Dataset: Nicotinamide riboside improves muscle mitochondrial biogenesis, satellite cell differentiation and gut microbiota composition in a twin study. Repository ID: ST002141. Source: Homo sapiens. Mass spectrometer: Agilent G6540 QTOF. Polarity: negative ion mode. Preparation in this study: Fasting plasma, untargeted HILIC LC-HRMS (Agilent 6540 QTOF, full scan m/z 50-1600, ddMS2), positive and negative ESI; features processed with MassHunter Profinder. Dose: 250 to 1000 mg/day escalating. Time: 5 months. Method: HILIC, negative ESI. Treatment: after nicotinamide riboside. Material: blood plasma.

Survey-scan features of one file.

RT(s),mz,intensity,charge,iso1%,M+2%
622,380.996,8.3e2,-,-,-
623,423.000,8.2e2,-,-,-
624,412.987,8.4e2,-,-,-
624,544.997,8.0e2,-,-,-
624,504.998,7.9e2,-,-,-
625,582.999,8.0e2,-,-,-
625,468.993,7.7e2,-,-,-
625,417.000,8.7e2,-,-,-
626,350.993,1.0e3,-,-,-
626,699.000,9.6e2,-,-,-
626,336.988,8.3e2,-,-,-
626,456.998,8.1e2,-,-,-
626,344.986,8.3e2,-,-,-
626,548.998,7.8e2,-,-,-
627,294.985,1.2e3,-,-,-
627,341.002,1.0e3,-,-,-
627,1033.989,9.8e2,-,-,-
627,344.982,9.3e2,-,-,-
627,356.995,9.2e2,-,-,-
627,478.996,8.4e2,-,-,-
628,318.985,1.0e3,-,-,-
628,230.988,9.3e2,-,-,-
628,592.997,7.9e2,-,-,-
628,579.000,7.9e2,-,-,-
628,450.996,7.6e2,-,-,-
629,506.991,8.2e2,-,-,-
629,686.997,7.8e2,-,-,-
629,386.989,7.5e2,-,-,-
629,302.989,7.5e2,-,-,-
629,696.999,7.7e2,-,-,-
630,607.002,8.0e2,-,-,-
630,373.003,7.5e2,-,-,-
631,358.992,1.0e3,-,-,-
631,384.995,9.3e2,-,-,-
631,180.988,8.4e2,-,-,-
631,428.995,8.4e2,-,-,-
632,226.995,8.9e2,-,-,-
632,555.000,8.9e2,-,-,-
632,302.993,7.9e2,-,-,-
633,338.991,8.3e2,-,-,-
633,439.000,8.0e2,-,-,-
633,376.987,7.5e2,-,-,-
634,472.999,8.2e2,-,-,-
634,306.994,7.9e2,-,-,-
634,486.999,8.7e2,-,-,-
634,298.996,7.7e2,-,-,-
635,386.992,8.7e2,-,-,-
635,769.005,7.9e2,-,-,-
636,388.995,7.7e2,-,-,-
636,795.011,8.1e2,-,-,-
637,531.005,7.8e2,-,-,-
637,434.995,7.7e2,-,-,-
637,368.990,8.8e2,-,-,-
637,581.001,8.4e2,-,-,-
637,484.993,7.6e2,-,-,-
637,631.001,7.6e2,-,-,-
638,309.000,9.5e2,-,-,-
638,400.992,8.4e2,-,-,-
638,542.998,7.8e2,-,-,-
639,307.001,7.6e2,-,-,-
640,707.011,7.5e2,-,-,-
640,274.997,9.0e2,-,-,-
640,180.988,7.6e2,-,-,-
643,476.991,7.6e2,-,-,-
645,356.991,8.8e2,-,-,-
647,546.994,8.3e2,-,-,-
647,502.996,8.2e2,-,-,-
647,508.992,8.2e2,-,-,-
647,392.987,7.5e2,-,-,-
648,344.987,7.7e2,-,-,-
648,620.998,7.7e2,-,-,-
649,406.997,9.7e2,-,-,-
650,350.990,8.7e2,-,-,-
650,420.999,8.3e2,-,-,-
650,515.000,7.8e2,-,-,-
650,483.002,8.5e2,-,-,-
651,430.992,8.3e2,-,-,-
651,428.995,8.1e2,-,-,-
651,550.995,9.5e2,-,-,-
651,376.994,8.6e2,-,-,-
651,567.001,8.6e2,-,-,-
651,677.000,8.0e2,-,-,-
651,274.995,8.0e2,-,-,-
651,530.994,7.8e2,-,-,-
652,430.998,8.8e2,-,-,-
652,424.988,8.2e2,-,-,-
652,661.005,7.6e2,-,-,-
653,580.995,8.8e2,-,-,-
653,438.993,7.9e2,-,-,-
653,608.995,7.7e2,-,-,-
653,338.995,1.0e3,-,-,-
653,516.994,9.9e2,-,-,-
653,416.996,7.5e2,-,-,-
653,368.995,7.5e2,-,-,-
654,556.994,8.3e2,-,-,-
654,492.996,8.1e2,-,-,-
654,593.001,8.0e2,-,-,-
654,649.002,7.9e2,-,-,-
654,545.001,7.7e2,-,-,-
654,691.002,7.7e2,-,-,-
654,388.995,9.9e2,-,-,-
654,576.995,8.7e2,-,-,-
654,627.002,8.6e2,-,-,-
654,594.999,8.4e2,-,-,-
654,495.002,7.8e2,-,-,-
654,528.996,7.6e2,-,-,-
654,634.993,7.5e2,-,-,-
656,344.991,9.5e2,-,-,-
656,457.000,8.9e2,-,-,-
656,551.003,8.8e2,-,-,-
656,247.001,7.9e2,-,-,-
656,615.003,8.9e2,-,-,-
656,236.980,8.3e2,-,-,-
657,498.996,9.8e2,-,-,-
657,436.994,9.7e2,-,-,-
657,470.998,9.0e2,-,-,-
657,759.009,7.8e2,-,-,-
658,450.993,1.1e3,-,-,-
658,598.997,1.1e3,-,-,-
658,212.996,9.9e2,-,-,-
658,643.001,9.8e2,-,-,-
658,320.997,9.7e2,-,-,-
658,332.995,9.4e2,-,-,-
658,601.000,9.1e2,-,-,-
658,739.003,8.9e2,-,-,-
658,113.989,8.5e2,-,-,-
658,394.987,1.0e3,-,-,-
658,611.000,9.5e2,-,-,-
658,424.994,9.4e2,-,-,-
658,656.999,8.1e2,-,-,-
658,675.009,8.0e2,-,-,-
658,330.995,7.9e2,-,-,-
658,911.007,7.4e2,-,-,-
659,494.995,1.1e3,-,-,-
659,695.003,8.8e2,-,-,-
659,378.995,8.6e2,-,-,-
659,646.997,8.2e2,-,-,-
659,733.007,7.9e2,-,-,-
659,312.994,1.0e3,-,-,-
659,566.989,9.2e2,-,-,-
659,582.995,8.9e2,-,-,-
659,689.005,8.4e2,-,-,-
659,362.990,8.4e2,-,-,-
659,797.004,8.1e2,-,-,-
659,180.989,8.1e2,-,-,-
659,513.003,7.7e2,-,-,-
659,765.005,7.7e2,-,-,-
659,479.001,7.7e2,-,-,-
659,897.007,7.6e2,-,-,-
659,855.007,7.5e2,-,-,-
660,452.999,1.1e3,-,-,-
660,346.996,1.0e3,-,-,-
660,587.006,1.0e3,-,-,-
660,670.997,1.0e3,-,-,-
660,528.997,9.7e2,-,-,-
660,302.989,8.8e2,-,-,-
660,793.012,8.6e2,-,-,-
660,673.001,8.4e2,-,-,-
660,813.006,8.2e2,-,-,-
660,749.000,7.7e2,-,-,-
661,372.995,1.1e3,-,-,-
661,402.998,9.3e2,-,-,-
661,801.013,9.2e2,-,-,-
661,290.990,8.6e2,-,-,-
661,913.003,7.8e2,-,-,-
661,544.992,1.1e3,-,-,-
661,500.991,1.0e3,-,-,-
661,751.010,1.0e3,-,-,-
661,694.994,9.8e2,-,-,-
661,354.995,9.4e2,-,-,-
661,596.999,9.3e2,-,-,-
661,599.006,8.8e2,-,-,-
661,534.996,8.6e2,-,-,-
661,415.003,8.4e2,-,-,-
662,631.001,1.1e3,-,-,-
662,572.999,1.1e3,-,-,-
662,590.997,9.5e2,-,-,-
662,723.000,9.1e2,-,-,-
662,609.004,9.0e2,-,-,-
662,865.005,8.2e2,-,-,-
662,384.989,7.5e2,-,-,-
662,322.993,1.2e3,-,-,-
662,567.001,1.1e3,-,-,-
662,616.999,1.1e3,-,-,-
662,705.000,1.0e3,-,-,-
662,538.994,9.6e2,-,-,-
662,703.001,9.6e2,-,-,-
662,368.988,9.0e2,-,-,-
662,683.001,8.7e2,-,-,-
662,727.003,8.5e2,-,-,-
662,658.996,8.4e2,-,-,-
662,879.004,7.6e2,-,-,-
663,468.997,1.1e3,-,-,-
663,546.998,1.1e3,-,-,-
663,537.001,1.0e3,-,-,-
663,431.002,1.0e3,-,-,-
663,482.999,9.3e2,-,-,-
663,753.004,9.2e2,-,-,-
663,717.001,9.0e2,-,-,-
663,759.005,8.3e2,-,-,-
